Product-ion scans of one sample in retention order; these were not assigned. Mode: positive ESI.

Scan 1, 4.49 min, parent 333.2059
287.200;100|333.207;43|269.190;18|241.195;10|315.195;9|259.086;4|205.122;3|297.184;3|231.136;2|297.148;2|95.084;2|251.178;2|315.131;1|315.162;1

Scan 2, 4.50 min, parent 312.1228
206.081;100|107.049;88|312.123;29|188.071;15|160.075;15|124.076;4|130.065;3|289.072;3|118.065;2|294.213;2|126.092;2|146.060;1

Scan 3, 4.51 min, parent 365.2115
365.211;100|347.199;28|147.080;15|205.122;14|245.120;10|173.096;9|121.101;9|329.189;8|145.101;7|147.117;7|319.204;7|163.148;7|187.111;6|185.096;6|171.080;6|305.189;6|159.116;6|161.096;5|119.086;5|95.086;5|159.080;4|107.086;4

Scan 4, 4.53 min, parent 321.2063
285.185;100|257.190;89|239.179;72|303.195;69|81.070;24|168.102;18|303.168;16|275.174;14|199.148;14|196.097;10|178.086;10|227.142;10|197.131;9|150.091;9|126.091;8|245.153;7|95.086;7|109.102;7|159.117;6|229.122;6|293.185;6|303.231;6

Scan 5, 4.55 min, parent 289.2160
271.205;100|289.216;55|253.195;37|145.101;12|147.117;10|159.117;9|213.163;8|107.086;5|157.101;4|143.084;3|171.116;3|135.116;2|95.085;2|197.132;2|211.148;2|121.100;2|173.132;2|133.100;2|163.111;2|161.132;2|109.101;2|105.069;2

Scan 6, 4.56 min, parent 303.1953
303.195;100|257.190;52|285.184;42|239.179;19|123.080;15|227.143;10|267.174;9|81.070;9|199.148;8|257.130;7|215.143;6|95.086;5|245.153;5|159.117;5|117.070;4|97.065;4|197.132;4|231.138;3|229.121;3|211.148;3|171.117;3|119.086;3

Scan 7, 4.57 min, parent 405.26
387.252;100|369.242;87|341.247;44|351.231;42|323.236;36|405.264;29|333.221;13|305.227;7|229.159;6|145.101;5|161.132;5|243.138;4|159.117;4|95.086;4|197.132;4|175.112;3|107.086;3|185.133;2|293.189;2|119.086;2|131.118;2|309.219;2

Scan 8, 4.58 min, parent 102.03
79.018;100|88.024;68|97.029;1

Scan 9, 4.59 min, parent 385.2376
367.226;100|321.221;91|385.238;75|339.231;72|349.215;70|197.132;56|243.138;32|303.210;28|331.205;20|225.127;12|309.185;11|173.096;10|89.060;9|263.179;9|293.191;9|271.170;9|225.163;9|307.204;9|147.080;9|199.148;8|195.117;8|211.149;6

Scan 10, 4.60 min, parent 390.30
390.300;100|355.263;46|372.290;32|309.257;32|337.252;24|245.153;8|125.096;5|227.142;4|319.241;4|145.101;3|215.179;3|121.076;3|89.060;3|147.117;3|373.232;2|149.132;2|354.251;2|201.164;2|255.175;2|161.132;2|133.086;2|159.117;2

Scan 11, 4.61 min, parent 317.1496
289.154;100|299.139;78|317.149;65|229.133;59|271.144;48|257.128;30|271.205;22|299.196;13|255.149;12|253.195;6|152.071;4|263.165;2|188.107;2|95.086;1|261.160;1|243.151;1|121.102;1|299.235;1

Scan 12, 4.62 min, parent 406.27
370.245;100|388.256;87|342.250;29|352.235;26|324.240;20|309.086;18|334.224;7|388.130;6|406.266;6|281.091;6|149.096;6|263.081;5|306.230;5|89.060;3|133.087;2|296.209;2|341.248;2|244.141;2|131.086;1|107.087;1|269.138;1|316.215;1

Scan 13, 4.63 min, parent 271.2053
271.205;100|253.195;48|199.148;17|147.117;7|109.101;5|197.132;5|161.132;5|149.133;4|159.116;4|95.086;4|145.101;3|189.127;3|175.112;3|133.101;3|135.117;3|161.096;3|107.086;3|93.070;3|230.095;3|187.148;3|171.117;3|221.090;3

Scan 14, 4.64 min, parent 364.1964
227.128;100|149.096;52|167.107;35|107.086;34|287.148;8|121.101;6|293.211;6|131.086;4|311.222;4|126.091;3|329.197;1|105.071;1|275.200;1|93.071;1

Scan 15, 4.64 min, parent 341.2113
173.096;100|341.210;66|147.080;65|267.174;62|323.200;50|295.205;29|159.080;19|171.080;16|265.158;16|161.096;15|305.190;15|107.086;12|187.112;9|295.167;9|121.101;8|181.122;5|323.236;5|175.112;5|163.112;4|135.117;4|109.101;4|121.065;4

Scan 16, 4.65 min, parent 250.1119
250.112;100|182.049;70|194.049;15|134.046;1

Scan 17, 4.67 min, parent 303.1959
303.195;100|285.185;39|257.190;36|239.179;13|201.127;13|267.174;10|227.143;10|199.147;6|245.153;4|97.065;4|159.117;4|257.130;4|183.116;4|117.070;3|81.070;3|95.086;3|157.101;3|211.148;3|180.102;2|109.101;2|197.133;2|123.081;2

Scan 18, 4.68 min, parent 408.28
372.261;100|390.272;76|354.250;74|326.255;65|408.283;24|336.240;20|308.245;18|344.266;7|232.178;6|214.167;6|246.156;5|272.172;5|318.230;4|325.251;4|244.140;4|200.151;3|133.099;3|147.114;3|245.151;2|271.152;2|231.172;2|241.141;2

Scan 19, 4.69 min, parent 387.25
369.242;100|387.254;66|351.232;40|341.247;25|323.237;22|287.200;20|333.220;13|305.228;7|287.148;6|243.139;5|311.204;5|147.117;5|277.218;4|197.133;4|145.102;4|209.134;3|95.086;2|173.118;2|161.133;2|107.086;2|159.117;2|269.154;2

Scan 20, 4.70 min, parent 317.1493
289.154;100|299.138;81|317.149;62|229.133;57|271.144;51|257.128;30|271.205;30|299.198;23|253.195;16|255.149;12|121.101;4|300.132;4|281.189;4|152.070;4|81.070;3|281.154;2|95.086;2|145.102;2|299.233;2|243.149;2|282.120;2|107.086;2

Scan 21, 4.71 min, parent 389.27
371.258;100|353.247;86|389.268;74|335.236;30|325.252;25|372.231;15|307.241;8|133.086;8|89.060;8|317.226;7|229.158;7|245.153;6|227.143;5|211.148;5|134.089;5|159.117;4|147.117;4|199.148;4|145.101;4|271.168;4|95.086;3|197.133;3

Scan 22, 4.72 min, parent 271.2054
271.205;100|253.195;40|221.090;11|147.117;10|199.148;7|109.101;7|230.095;6|189.128;6|135.117;5|171.117;5|93.070;5|161.132;5|95.086;5|133.101;4|161.096;4|107.086;3|175.148;3|189.163;3|212.084;3|121.101;3|213.163;3|197.132;3

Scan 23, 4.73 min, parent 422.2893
387.253;100|369.242;58|351.231;57|405.263;45|323.236;19|305.226;10|333.221;7|243.138;4|269.153;2|309.184;2|153.091;2|341.248;2|159.116;2|195.116;1|147.116;1|259.132;1|197.132;1

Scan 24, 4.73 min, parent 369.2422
369.242;100|351.231;63|323.236;24|305.226;16|333.221;9|243.137;3|159.117;2|195.117;2|259.132;2|147.117;2|269.153;2|185.132;2|197.132;1|241.122;1|209.132;1|315.210;1|257.153;1|95.086;1|211.148;1|223.148;1|145.101;1|161.132;1

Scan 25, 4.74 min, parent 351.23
351.232;100|305.226;19|333.220;10|101.060;4|323.237;3|159.117;3|269.154;3|243.137;3|315.193;3|199.148;3|195.117;3|209.132;2|211.148;2|223.148;2|241.122;2|95.086;2|297.183;2|197.133;2|309.185;1|255.138;1|147.117;1|287.200;1

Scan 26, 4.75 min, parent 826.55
405.263;100|387.253;58|369.242;26|351.232;24|422.290;18|323.236;8|81.034;4|95.049;2|305.227;2|79.055;2|83.050;2|89.060;2|95.086;2|333.222;1

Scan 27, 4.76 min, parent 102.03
79.018;100|88.024;71|97.029;4|84.045;3

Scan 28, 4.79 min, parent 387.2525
351.231;100|369.242;76|323.236;40|387.253;38|305.226;33|333.221;21|243.138;11|195.117;7|159.117;6|269.153;6|341.247;6|209.132;6|309.186;6|197.132;5|223.148;4|147.117;4|183.117;4|257.153;3|95.085;3|199.148;3|145.101;3|225.128;3

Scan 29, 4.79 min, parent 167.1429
149.132;100|167.143;88|83.086;33|93.070;30|107.086;30|84.960;27|121.101;27|95.086;20|109.101;18|81.070;17|111.081;15|123.117;11|97.065;10|102.971;6|97.102;6|79.055;5|125.096;5|85.065;4|149.023;4|83.050;3|120.981;2|149.096;2

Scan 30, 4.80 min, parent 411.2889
411.288;100|393.279;39|171.080;31|147.080;29|173.096;22|109.101;11|375.268;8|211.111;7|187.111;7|81.070;7|267.173;7|107.086;7|225.127;6|95.086;6|89.060;6|253.158;5|215.180;5|185.096;5|159.116;4|161.096;4|133.086;3|239.142;3

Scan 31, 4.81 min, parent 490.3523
490.353;100|430.331;64|412.321;10|383.294;10|273.221;9|472.343;8|255.210;2|89.060;2|133.086;2|161.131;1|401.305;1|473.259;1|103.038;1|178.121;1

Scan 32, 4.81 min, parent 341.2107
173.096;100|147.080;74|267.174;54|323.200;47|341.211;40|295.205;29|161.096;16|265.158;13|171.080;12|305.189;10|107.086;8|187.112;8|121.101;7|159.080;6|181.122;5|121.065;4|135.117;4|175.112;3|287.164;3|295.170;3|145.102;2|185.096;2

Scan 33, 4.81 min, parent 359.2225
173.096;100|267.174;52|147.080;52|323.199;35|341.210;33|161.096;26|295.205;23|119.086;21|171.080;20|133.101;15|179.106;14|121.065;13|265.158;11|107.086;11|277.215;11|159.081;10|109.101;9|305.190;9|121.101;8|81.070;8|207.138;8|187.111;8

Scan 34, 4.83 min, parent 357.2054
339.195;100|121.065;64|321.184;60|147.080;54|357.204;49|173.096;42|293.189;40|171.080;39|265.159;32|205.122;29|89.060;17|165.091;17|161.096;16|159.117;15|135.080;15|133.086;14|179.107;12|187.111;11|201.127;10|159.080;10|219.138;9|133.101;7

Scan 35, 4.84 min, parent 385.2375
367.226;100|339.231;60|349.215;49|385.237;49|321.221;40|303.210;15|331.205;12|197.132;11|257.153;10|241.122;8|159.117;8|291.174;7|195.117;6|147.117;5|211.148;5|259.132;5|225.127;5|243.138;5|309.184;4|145.101;4|99.044;4|307.205;3

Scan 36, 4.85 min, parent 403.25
367.226;100|385.237;79|339.231;54|349.216;47|321.221;29|403.248;12|303.210;10|331.205;7|197.132;7|257.153;6|241.122;6|159.117;4|195.117;4|291.174;3|99.042;3|243.138;3|225.127;3|259.132;3|147.114;3|211.148;2|309.184;2|209.132;2

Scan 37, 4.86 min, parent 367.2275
367.227;100|349.216;25|321.221;12|257.153;6|197.132;6|331.205;5|303.211;4|339.231;4|241.122;3|225.127;3|291.175;3|195.116;2|243.138;2|211.148;2|159.117;2|309.185;1|297.184;1|107.086;1|147.117;1|145.101;1|261.163;1|227.143;1

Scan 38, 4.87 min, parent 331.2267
269.190;100|135.117;50|121.065;34|295.205;29|331.226;25|161.132;21|147.117;18|173.096;14|147.080;12|313.216;11|149.132;8|135.080;7|187.148;6|119.086;5|161.096;4|189.127;4|121.101;4|109.102;3|95.086;3|133.101;3|171.081;3|107.086;3

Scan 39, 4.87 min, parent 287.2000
287.200;100|269.190;75|199.148;11|251.179;8|217.158;6|159.117;6|217.122;6|231.138;4|227.179;4|85.065;4|107.086;4|145.101;3|199.112;3|156.012;3|215.143;3|213.127;3|135.117;3|121.101;3|95.086;3|147.117;2|157.101;2|241.195;2

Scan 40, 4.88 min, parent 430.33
412.322;100|430.335;29|367.227;5|412.211;5|271.206;4|273.221;3|407.172;3|337.254;2|112.076;2|385.240;1|133.086;1|89.060;1|339.230;1|399.207;1|86.097;1|377.155;1

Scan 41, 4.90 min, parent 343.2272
325.216;100|343.227;84|307.208;28|147.080;24|121.065;21|111.081;20|135.080;18|191.143;16|173.096;15|289.180;15|123.117;14|267.173;12|147.117;11|241.122;9|107.086;9|109.101;9|161.096;9|95.086;8|261.185;8|145.101;7|81.070;7|217.159;7

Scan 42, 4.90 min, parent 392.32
374.305;100|392.315;63|357.278;61|149.023;61|150.027;28|167.034;15|168.037;7|339.268;6|247.169;5|261.185;5|275.201;4|161.132;4|135.117;4|215.180;4|221.154;4|149.132;4|321.258;4|147.116;4|195.138;3|163.148;3|175.148;3|311.273;3

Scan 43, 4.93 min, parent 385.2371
367.226;100|349.216;53|385.237;49|339.231;46|321.221;37|197.132;13|303.210;12|331.205;12|257.153;10|241.122;8|225.128;7|159.117;6|147.117;6|291.175;6|211.148;4|263.179;4|195.116;4|145.101;4|259.133;4|99.044;3|243.139;3|209.133;3

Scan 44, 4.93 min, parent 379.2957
361.284;100|379.295;71|344.258;24|273.184;6|290.211;6|245.190;5|133.086;3|89.060;3|175.075;2|255.174;2|81.071;2|307.151;2|147.081;2|227.180;2|163.075;2|109.102;2|123.118;2|203.107;2|325.215;1|175.113;1|151.076;1|177.112;1

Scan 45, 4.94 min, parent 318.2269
237.185;100|265.180;32|283.190;31|219.174;23|201.163;19|301.201;16|139.075;8|109.101;6|95.086;5|247.169;5|135.117;5|81.070;4|121.101;4|153.091;3|123.117;3|133.086;3|89.060;3|181.122;3|137.096;2|155.107;2|229.159;2|145.102;2

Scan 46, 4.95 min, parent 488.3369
488.337;100|428.315;67|410.305;14|271.205;13|381.278;12|470.326;8|161.132;2|399.289;2|165.091;1|161.096;1|413.269;1|89.060;1|121.065;1|100.076;1

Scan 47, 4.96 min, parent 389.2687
353.247;100|371.258;42|335.236;36|307.241;33|243.138;27|389.268;27|271.169;11|245.153;10|317.226;9|325.252;7|253.158;5|197.132;5|225.163;4|199.148;4|213.163;4|285.185;4|227.143;4|145.101;3|147.117;3|297.185;3|235.148;3|159.116;3

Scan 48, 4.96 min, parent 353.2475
353.247;100|335.237;20|271.169;20|307.242;14|243.138;11|253.158;8|317.226;7|245.154;6|235.148;5|297.184;5|285.184;4|225.164;2|227.142;2|147.117;2|145.101;2|311.200;2|197.132;2|209.132;2|191.107;2|199.148;1|95.086;1|143.085;1

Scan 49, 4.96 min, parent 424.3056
353.247;100|389.268;66|371.258;44|407.279;40|335.236;22|307.242;12|243.138;10|271.169;9|245.153;6|317.226;5|253.158;4|325.252;2|285.185;2|231.174;2|213.164;2|311.202;2|225.164;1|297.184;1|235.147;1|227.142;1|209.132;1|147.116;1

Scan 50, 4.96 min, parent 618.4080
143.107;100|89.060;28|133.086;26|618.406;15|177.112;12|601.379;10|87.045;6|102.068;6|221.138;4|80.055;4|124.081;3|275.185;3|146.094;3|187.133;2|199.126;2|117.091;2|155.099;2|168.107;2|283.175;2|243.151;1|175.095;1|131.070;1

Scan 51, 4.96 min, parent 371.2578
353.247;100|371.258;87|335.237;32|243.138;13|307.242;12|133.086;7|89.060;7|325.252;7|271.169;6|317.226;5|209.117;5|245.154;5|227.143;4|253.158;4|147.117;3|197.132;3|213.164;3|225.163;3|145.101;3|211.148;3|325.154;2|191.107;2

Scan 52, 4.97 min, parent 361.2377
361.238;100|97.065;22|109.065;16|297.221;9|343.227;8|325.215;6|269.190;5|287.129;3|343.190;3|81.071;2|95.086;2|307.203;2|123.081;2|315.231;1|344.258;1|173.132;1|267.174;1|109.102;1|121.101;1|147.117;1|343.155;1|163.112;1

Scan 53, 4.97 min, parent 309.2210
309.221;100|147.080;49|173.096;36|171.080;34|149.132;26|135.117;10|159.080;8|95.086;8|273.185;8|199.112;8|109.101;7|123.117;7|291.194;6|81.070;6|213.127;6|163.148;5|107.086;5|185.096;5|189.127;4|121.102;4|93.070;4|175.112;4

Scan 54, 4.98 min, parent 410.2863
356.257;100|392.278;46|354.251;45|374.268;43|86.097;25|279.170;24|251.175;21|338.248;17|308.243;15|310.251;14|140.107;13|336.239;13|372.263;9|244.141;9|267.149;9|392.187;8|246.147;8|245.143;5|138.091;4|390.270;4|133.086;4|328.260;3

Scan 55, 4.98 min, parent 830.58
407.279;100|389.268;34|353.247;33|371.258;16|424.305;8|335.237;5|307.241;4|243.137;3|89.060;2|133.086;2|325.253;1|271.169;1

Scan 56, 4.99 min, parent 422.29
369.242;100|387.252;79|405.263;51|351.231;32|422.290;19|243.138;11|323.236;9|333.221;7|305.225;3|269.153;3|229.158;3|147.117;2|209.132;2|227.143;2|341.247;1|109.101;1

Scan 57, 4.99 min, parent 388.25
370.245;100|352.235;48|371.227;39|388.255;32|89.061;26|244.141;26|133.086;24|324.239;19|334.224;14|243.138;13|306.230;11|177.112;10|270.156;5|210.136;5|224.151;3|342.250;3|107.051;3|228.147;3|198.136;3|283.175;3|316.214;3|200.153;2

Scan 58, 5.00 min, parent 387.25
369.242;100|351.231;47|243.138;43|387.252;24|323.236;20|333.221;13|305.226;12|209.132;7|269.153;7|197.132;6|223.148;6|199.148;4|227.143;4|225.127;4|229.158;3|195.117;3|145.101;3|341.248;3|257.154;2|147.117;2|293.189;2|315.210;2

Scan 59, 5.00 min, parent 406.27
370.245;100|388.256;41|352.235;39|244.141;18|324.240;18|334.224;10|243.138;9|306.229;7|406.266;7|230.162;4|270.157;4|210.136;3|224.152;2|229.158;2|316.213;2|200.151;2|269.153;1|300.204;1|198.136;1|342.250;1|209.132;1|294.194;1

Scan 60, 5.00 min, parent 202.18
174.185;100|202.180;93|184.169;36|156.175;8|90.055;1|86.060;1

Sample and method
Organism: Homo sapiens
Acquired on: Q Exactive
Study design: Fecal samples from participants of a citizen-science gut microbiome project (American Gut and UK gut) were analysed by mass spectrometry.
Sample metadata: material: feces; method: Q Exactive
Data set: AMG SeedGrant
Tags: fecal, American gut, uk gut
MassIVE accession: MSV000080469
